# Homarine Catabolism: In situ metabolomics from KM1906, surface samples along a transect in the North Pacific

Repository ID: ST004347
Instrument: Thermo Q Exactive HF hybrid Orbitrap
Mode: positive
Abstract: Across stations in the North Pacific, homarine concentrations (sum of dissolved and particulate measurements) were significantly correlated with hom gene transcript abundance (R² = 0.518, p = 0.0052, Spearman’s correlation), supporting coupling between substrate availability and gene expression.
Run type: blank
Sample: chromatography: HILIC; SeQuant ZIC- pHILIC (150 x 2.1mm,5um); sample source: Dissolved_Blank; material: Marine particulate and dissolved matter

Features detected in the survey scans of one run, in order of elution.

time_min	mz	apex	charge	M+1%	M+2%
4.17	113.035	1.8e4	-	-	-
4.19	106.066	2.3e4	-	-	-
4.19	113.060	1.7e4	-	-	-
4.19	144.081	1.7e4	-	-	-
4.20	96.056	3.1e4	-	-	-
4.20	146.081	2.7e4	-	-	-
4.20	122.060	2.1e4	-	-	-
4.20	68.050	2.1e4	-	-	-
4.20	399.395	1.9e4	-	-	-
4.20	121.040	1.8e4	-	-	-
4.20	124.076	1.6e4	-	-	-
4.22	139.075	2.4e4	-	-	-
4.22	137.057	1.7e4	-	-	-
4.22	278.203	1.5e4	-	-	-
4.23	183.169	2.3e4	-	-	-
4.23	142.086	2.0e4	-	-	-
4.23	302.305	1.9e4	-	-	-
4.23	401.887	1.6e4	-	-	-
4.23	209.154	1.6e4	-	-	-
4.25	115.087	2.3e4	-	-	-
4.25	150.128	1.8e4	-	-	-
4.25	416.373	1.8e4	-	-	-
4.25	113.071	1.7e4	-	-	-
4.25	268.154	1.5e4	-	-	-
4.28	73.040	1.9e4	-	-	-
4.28	213.113	1.8e4	-	-	-
4.28	97.051	1.7e4	-	-	-
4.28	153.077	1.5e4	-	-	-
4.30	112.051	4.2e4	-	-	-
4.30	188.128	1.9e4	-	-	-
4.30	110.097	1.5e4	-	-	-
4.31	140.082	1.4e4	-	-	-
4.31	102.067	1.4e4	-	-	-
4.33	212.033	2.1e4	-	-	-
4.33	382.877	2.0e4	-	-	-
4.33	71.050	1.6e4	-	-	-
4.34	172.039	8.3e4	-	-	-
4.34	235.108	2.7e4	-	-	-
4.34	136.051	2.3e4	-	-	-
4.34	258.170	2.1e4	-	-	-
4.34	256.059	1.9e4	-	-	-
4.34	284.295	1.6e4	-	-	-
4.34	114.066	1.6e4	-	-	-
4.36	186.066	2.7e4	-	-	-
4.36	112.040	2.0e4	-	-	-
4.36	227.295	2.0e4	-	-	-
4.36	709.515	1.9e4	-	-	-
4.36	82.066	1.8e4	-	-	-
4.36	271.166	1.6e4	-	-	-
4.38	214.984	1.6e4	-	-	-
4.38	185.117	1.6e4	-	-	-
4.39	150.055	2.4e4	-	-	-
4.39	211.097	1.5e4	-	-	-
4.39	195.138	1.5e4	-	-	-
4.41	147.080	2.0e4	-	-	-
4.41	318.300	1.7e4	-	-	-
4.41	316.285	1.6e4	-	-	-
4.41	230.175	1.6e4	-	-	-
4.42	174.055	1.5e4	-	-	-
4.44	200.071	3.9e4	-	-	-
4.44	339.088	2.3e4	-	-	-
4.44	141.983	2.3e4	-	-	-
4.44	180.982	1.8e4	-	-	-
4.44	182.027	1.7e4	-	-	-
4.44	350.326	1.5e4	-	-	-
4.45	99.056	7.7e4	-	-	-
4.45	405.135	2.6e4	-	-	-
4.45	88.096	1.7e4	-	-	-
4.45	168.946	1.7e4	-	-	-
4.45	355.934	1.5e4	-	-	-
4.47	131.162	1.6e4	-	-	-
4.47	460.269	1.5e4	-	-	-
4.47	482.405	1.4e4	-	-	-
4.50	278.903	3.2e4	-	-	-
4.50	198.149	1.8e4	-	-	-
4.50	268.154	1.6e4	-	-	-
4.52	219.170	2.1e4	-	-	-
4.52	382.130	2.1e4	-	-	-
4.52	394.352	1.7e4	-	-	-
4.53	170.154	2.1e4	-	-	-
4.53	208.181	2.0e4	-	-	-
4.53	384.157	1.9e4	-	-	-
4.53	367.332	1.8e4	-	-	-
4.53	432.238	1.4e4	-	-	-
4.55	180.102	2.2e4	-	-	-
4.55	181.014	1.8e4	-	-	-
4.55	227.212	1.7e4	-	-	-
4.57	384.145	1.7e4	-	-	-
4.57	153.127	1.5e4	-	-	-
4.58	144.927	2.3e4	-	-	-
4.60	111.044	1.6e4	-	-	-
4.60	196.081	1.6e4	-	-	-
4.61	200.128	3.4e4	-	-	-
4.61	212.165	1.6e4	-	-	-
4.61	202.217	1.5e4	-	-	-
4.63	366.373	1.8e4	-	-	-
4.63	383.114	1.5e4	-	-	-
4.63	130.109	1.5e4	-	-	-
4.63	284.295	1.5e4	-	-	-
4.64	273.254	1.8e4	-	-	-
4.64	145.040	1.5e4	-	-	-
4.64	304.175	1.5e4	-	-	-
4.64	82.066	1.5e4	-	-	-
4.66	104.107	1.9e4	-	-	-
4.66	425.267	1.7e4	-	-	-
4.67	164.054	2.4e4	-	-	-
4.67	128.144	1.5e4	-	-	-
4.69	134.118	5.1e4	-	-	-
4.69	194.997	2.1e4	-	-	-
4.69	428.276	1.9e4	-	-	-
4.69	246.243	1.9e4	-	-	-
4.69	153.077	1.5e4	-	-	-
4.69	306.181	1.5e4	-	-	-
4.70	401.887	1.5e4	-	-	-
4.70	102.067	1.5e4	-	-	-
4.70	154.134	1.4e4	-	-	-
4.72	213.066	5.6e4	-	-	-
4.72	187.999	1.6e4	-	-	-
4.72	416.373	1.6e4	-	-	-
4.72	197.097	1.6e4	-	-	-
4.72	98.051	1.5e4	-	-	-
4.72	202.144	1.5e4	-	-	-
4.74	101.071	4.1e4	-	-	-
4.74	482.405	1.9e4	-	-	-
4.74	469.938	1.9e4	-	-	-
4.74	160.133	1.9e4	-	-	-
4.74	437.345	1.8e4	-	-	-
4.74	140.082	1.7e4	-	-	-
4.74	198.113	1.7e4	-	-	-
4.74	251.223	1.7e4	-	-	-
4.74	138.091	1.5e4	-	-	-
4.74	367.332	1.5e4	-	-	-
4.75	136.112	1.7e4	-	-	-
4.77	165.139	2.2e4	-	-	-
4.77	227.295	1.8e4	-	-	-
4.77	127.112	1.7e4	-	-	-
4.77	288.253	1.7e4	-	-	-
4.78	312.229	3.5e4	-	-	-
4.78	98.049	2.1e4	-	-	-
4.78	188.128	2.0e4	-	-	-
4.78	213.114	1.5e4	-	-	-
4.80	362.899	2.0e4	-	-	-
4.80	334.310	1.6e4	-	-	-
4.81	369.135	7.2e4	-	-	-
4.81	107.061	4.4e4	-	-	-
4.81	110.072	4.3e4	-	-	-
4.81	148.112	3.5e4	-	-	-
4.81	111.067	3.4e4	-	-	-
4.81	144.081	2.9e4	-	-	-
4.81	126.078	2.4e4	-	-	-
4.81	73.040	2.3e4	-	-	-
4.81	134.097	2.2e4	-	-	-
4.81	385.975	1.7e4	-	-	-
4.81	105.070	1.6e4	-	-	-
4.81	227.212	1.5e4	-	-	-
4.83	97.040	8.1e4	-	-	-
4.83	111.056	5.9e4	-	-	-
4.83	120.056	5.6e4	-	-	-
4.83	285.200	5.5e4	-	-	-
4.83	343.295	5.3e4	-	-	-
4.83	69.045	5.2e4	-	-	-
4.83	123.055	4.0e4	-	-	-
4.83	84.056	3.3e4	-	-	-
4.83	211.108	3.0e4	-	-	-
4.83	288.113	2.6e4	-	-	-
4.83	106.065	2.4e4	-	-	-
4.83	493.327	2.3e4	-	-	-
4.83	139.112	2.2e4	-	-	-
4.83	81.070	2.2e4	-	-	-
4.83	120.081	2.2e4	-	-	-
4.83	218.211	2.2e4	-	-	-
4.83	108.045	2.1e4	-	-	-
4.83	358.234	2.0e4	-	-	-
4.83	236.128	1.8e4	-	-	-
4.83	197.154	1.6e4	-	-	-
4.83	173.071	1.5e4	-	-	-
4.83	384.145	1.4e4	-	-	-
4.84	286.117	5.5e4	-	-	-
4.84	84.081	2.0e4	-	-	-
4.84	122.071	2.0e4	-	-	-
4.84	136.076	1.7e4	-	-	-
4.84	173.128	1.6e4	-	-	-
4.86	170.154	2.2e4	-	-	-
4.86	70.041	2.0e4	-	-	-
4.86	278.211	1.8e4	-	-	-
4.86	150.128	1.6e4	-	-	-
4.86	262.172	1.5e4	-	-	-
4.87	123.117	2.4e4	-	-	-
4.87	208.918	1.6e4	-	-	-
4.87	82.066	1.5e4	-	-	-
4.89	161.096	6.2e4	-	-	-
4.89	521.359	3.6e4	-	-	-
4.89	125.082	3.1e4	-	-	-
4.89	123.941	2.2e4	-	-	-
4.89	450.184	1.8e4	-	-	-
4.89	130.065	1.5e4	-	-	-
4.89	278.202	1.5e4	-	-	-
4.91	340.348	2.4e4	-	-	-
4.91	147.055	2.4e4	-	-	-
4.91	485.865	2.0e4	-	-	-
4.91	110.060	1.8e4	-	-	-
4.91	318.300	1.5e4	-	-	-
4.92	141.047	6.9e4	-	-	-
4.92	98.985	4.9e4	-	-	-
4.92	219.047	2.7e4	-	-	-
4.92	394.353	2.2e4	-	-	-
4.92	371.327	1.9e4	-	-	-
4.92	213.185	1.6e4	-	-	-
4.92	128.071	1.6e4	-	-	-
4.92	157.097	1.5e4	-	-	-
4.94	257.153	7.3e4	-	-	-
4.94	156.102	3.3e4	-	-	-
4.94	126.066	1.9e4	-	-	-
4.94	210.028	1.8e4	-	-	-
4.94	88.096	1.5e4	-	-	-
4.95	131.043	5.5e4	-	-	-
4.95	420.332	3.8e4	-	-	-
4.95	456.883	2.8e4	-	-	-
4.95	427.108	2.7e4	-	-	-
4.95	68.050	2.2e4	-	-	-
4.95	255.075	2.0e4	-	-	-
4.95	140.011	2.0e4	-	-	-
4.95	681.484	1.7e4	-	-	-
4.95	316.285	1.7e4	-	-	-
4.95	136.112	1.6e4	-	-	-
4.95	230.065	1.6e4	-	-	-
4.95	88.022	1.6e4	-	-	-
4.95	119.086	1.5e4	-	-	-
4.95	168.123	1.5e4	-	-	-
4.95	262.238	1.5e4	-	-	-
4.95	83.086	1.5e4	-	-	-
4.97	192.944	5.9e4	-	-	-
4.97	378.906	2.8e4	-	-	-
4.97	284.295	2.3e4	-	-	-
4.97	100.040	2.2e4	-	-	-
4.97	137.107	1.9e4	-	-	-
4.97	71.050	1.7e4	-	-	-
4.98	113.071	2.0e4	-	-	-
4.98	570.843	1.9e4	-	-	-
5.00	240.142	6.3e4	-	-	-
5.00	141.983	2.1e4	-	-	-
5.00	275.277	2.0e4	-	-	-
5.00	104.037	2.0e4	-	-	-
5.00	89.060	1.8e4	-	-	-
5.00	249.185	1.5e4	-	-	-
5.01	134.090	3.1e4	-	-	-
5.01	183.102	2.4e4	-	-	-
5.01	174.055	2.2e4	-	-	-
5.01	126.128	1.6e4	-	-	-
5.03	135.096	6.8e4	-	-	-
5.03	336.326	5.4e4	1	28	-
5.03	262.144	2.8e4	-	-	-
5.03	230.084	2.6e4	-	-	-
5.03	334.310	2.0e4	-	-	-
5.03	186.112	1.7e4	-	-	-
5.03	663.454	1.5e4	-	-	-
5.04	154.119	4.9e4	-	-	-
5.04	256.264	4.9e4	-	-	-
5.04	216.020	4.7e4	-	-	-
5.04	319.055	4.6e4	-	-	-
5.04	150.103	3.6e4	-	-	-
5.04	225.134	2.3e4	-	-	-
5.04	181.014	2.1e4	-	-	-
5.04	149.097	1.6e4	-	-	-
5.04	197.097	1.5e4	-	-	-
5.04	709.515	1.5e4	-	-	-
5.06	220.133	6.5e4	-	-	-
5.06	277.922	4.4e4	-	-	-
5.06	300.998	4.1e4	-	-	-
5.06	148.993	3.9e4	-	-	-
5.06	404.032	3.2e4	-	-	-
5.06	113.060	2.0e4	-	-	-
5.06	144.077	1.9e4	-	-	-
5.06	189.148	1.7e4	-	-	-
5.06	183.030	1.5e4	-	-	-
5.07	158.081	2.4e4	-	-	-
5.07	144.066	2.4e4	-	-	-
5.07	202.144	1.8e4	-	-	-
5.07	118.089	1.5e4	-	-	-
5.09	134.090	5.4e4	-	-	-
5.09	138.091	1.7e4	-	-	-
5.09	288.253	1.5e4	-	-	-
5.11	184.038	1.6e4	-	-	-
5.12	176.128	2.5e4	-	-	-
5.12	460.270	2.0e4	-	-	-
5.12	198.113	1.8e4	-	-	-
5.12	150.085	1.8e4	-	-	-
5.12	148.039	1.5e4	-	-	-
5.14	89.060	2.0e4	-	-	-
5.15	258.120	3.5e4	-	-	-
5.15	450.184	1.6e4	-	-	-
5.17	141.113	8.0e4	-	-	-
5.17	399.109	4.7e4	-	-	-
5.17	242.945	3.1e4	-	-	-
5.17	193.134	2.6e4	-	-	-
5.17	709.516	1.8e4	-	-	-
5.17	209.154	1.7e4	-	-	-
5.17	111.044	1.7e4	-	-	-
5.18	340.268	6.0e4	-	-	-
5.18	143.083	5.5e4	-	-	-
5.18	342.107	4.3e4	-	-	-
5.18	114.066	3.0e4	-	-	-
5.18	123.941	1.9e4	-	-	-
5.18	131.163	1.5e4	-	-	-
5.20	117.066	2.8e4	-	-	-
5.20	128.144	1.6e4	-	-	-
5.21	552.871	2.4e4	-	-	-
5.21	211.097	1.7e4	-	-	-
5.21	173.071	1.7e4	-	-	-
5.23	384.145	1.7e4	-	-	-
5.23	330.264	1.7e4	-	-	-
5.23	415.212	1.6e4	-	-	-
5.23	160.133	1.5e4	-	-	-
5.24	158.096	2.0e4	-	-	-
5.24	123.941	1.6e4	-	-	-
5.24	428.276	1.5e4	-	-	-
5.24	188.128	1.4e4	-	-	-
5.26	358.201	5.6e4	-	-	-
5.26	133.084	4.3e4	-	-	-
5.26	194.997	2.1e4	-	-	-
5.26	171.102	1.9e4	-	-	-
5.26	469.938	1.8e4	-	-	-
5.26	432.238	1.7e4	-	-	-
5.26	147.084	1.6e4	-	-	-
5.28	97.084	7.9e4	-	-	-
5.28	180.096	4.9e4	-	-	-
5.28	138.091	1.5e4	-	-	-
5.28	355.934	1.5e4	-	-	-
5.29	101.079	1.9e4	-	-	-
5.29	169.086	1.5e4	-	-	-
5.29	170.154	1.5e4	-	-	-
5.31	226.160	6.0e4	-	-	-
5.31	316.284	1.7e4	-	-	-
5.31	212.164	1.7e4	-	-	-
5.31	302.305	1.6e4	-	-	-
5.31	258.279	1.5e4	-	-	-
5.32	185.154	2.0e4	-	-	-
5.35	134.090	7.8e4	-	-	-
5.35	98.091	4.7e4	-	-	-
5.35	72.045	1.5e4	-	-	-
5.37	251.985	2.0e4	-	-	-
5.37	113.060	2.0e4	-	-	-
5.37	143.107	1.7e4	-	-	-
5.37	273.254	1.7e4	-	-	-
5.38	183.149	2.5e4	-	-	-
5.38	154.050	1.7e4	-	-	-
5.38	202.144	1.7e4	-	-	-
5.38	136.076	1.6e4	-	-	-
5.38	79.042	1.6e4	-	-	-
5.40	313.143	8.8e4	-	-	-
5.40	182.109	4.5e4	-	-	-
5.40	382.130	2.2e4	-	-	-
5.40	416.373	2.0e4	-	-	-
5.40	196.169	1.7e4	-	-	-
5.40	482.405	1.7e4	-	-	-
5.40	227.165	1.6e4	-	-	-
5.40	452.395	1.6e4	-	-	-
5.40	230.085	1.6e4	-	-	-
5.41	208.934	2.1e4	-	-	-
5.41	382.877	2.0e4	-	-	-
5.41	399.891	2.0e4	-	-	-
5.41	218.936	1.9e4	-	-	-
5.41	213.094	1.9e4	-	-	-
5.43	105.045	4.0e4	-	-	-
5.43	193.095	2.1e4	-	-	-
5.43	709.515	1.9e4	-	-	-
5.44	151.091	5.2e4	-	-	-
5.44	475.297	2.5e4	-	-	-
5.44	304.248	2.1e4	-	-	-
5.44	318.300	2.1e4	-	-	-
5.44	141.162	2.0e4	-	-	-
5.44	127.112	1.8e4	-	-	-
5.44	141.983	1.7e4	-	-	-
5.44	225.066	1.6e4	-	-	-
5.46	209.013	2.4e4	-	-	-
5.46	243.207	2.4e4	-	-	-
5.46	110.072	2.3e4	-	-	-
5.46	340.349	2.2e4	-	-	-
5.46	140.986	2.0e4	-	-	-
5.46	153.077	1.6e4	-	-	-
5.47	136.051	7.8e4	-	-	-
5.47	128.131	6.8e4	-	-	-
5.47	123.056	2.0e4	-	-	-
5.47	154.044	1.9e4	-	-	-
5.49	96.056	2.4e4	-	-	-
5.49	186.185	2.4e4	-	-	-
5.49	126.074	2.4e4	-	-	-
5.49	77.039	2.3e4	-	-	-
5.49	68.050	1.8e4	-	-	-
5.49	151.087	1.8e4	-	-	-
5.49	73.040	1.7e4	-	-	-
5.49	85.051	1.7e4	-	-	-
5.49	356.880	1.7e4	-	-	-
5.49	129.091	1.5e4	-	-	-
5.50	98.091	6.6e4	-	-	-
5.50	343.154	3.0e4	-	-	-
5.50	187.126	2.9e4	-	-	-
5.50	126.092	2.2e4	-	-	-
5.50	106.065	1.8e4	-	-	-
5.50	230.084	1.6e4	-	-	-
